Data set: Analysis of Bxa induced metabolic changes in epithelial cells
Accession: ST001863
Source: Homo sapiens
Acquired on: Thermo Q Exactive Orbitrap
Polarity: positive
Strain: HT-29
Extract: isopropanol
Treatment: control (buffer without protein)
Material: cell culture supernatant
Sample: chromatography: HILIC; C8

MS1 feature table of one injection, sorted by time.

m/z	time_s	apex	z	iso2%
253.047	579	3.8e4	-	-
175.114	579	2.5e4	-	-
643.407	579	1.3e5	2	-
388.178	579	5.6e4	2	-
291.185	579	5.5e4	1	-
246.156	579	4.8e4	1	-
170.092	579	2.5e4	-	-
203.081	580	1.0e5	-	-
147.077	581	2.6e4	-	-
191.139	582	6.0e4	-	-
158.027	583	1.0e5	-	-
292.198	583	3.5e4	-	-
143.997	583	9.8e4	-	-
321.035	583	1.9e4	-	-
232.140	584	4.2e4	-	-
188.139	584	2.4e4	-	-
203.150	584	7.2e4	-	-
132.102	584	1.5e5	-	-
296.046	584	2.8e4	-	-
151.035	584	2.2e4	-	-
157.080	585	8.2e4	-	-
325.161	585	3.2e4	-	-
148.043	585	3.0e4	-	-
370.167	586	3.0e4	2	-
266.110	586	1.2e5	-	-
145.051	588	1.3e5	-	-
266.107	589	9.5e4	-	-
178.086	589	5.6e4	1	-
81.045	589	4.9e4	-	-
163.098	589	4.9e4	-	-
264.848	590	3.0e4	3	-
123.068	590	5.7e4	-	-
173.453	590	2.2e4	-	-
266.109	590	1.3e5	-	-
161.128	590	1.2e5	-	-
449.625	590	1.1e5	3	-
146.044	590	8.8e4	-	-
265.375	590	2.7e4	-	-
173.453	590	2.1e4	-	-
665.420	590	9.1e4	2	-
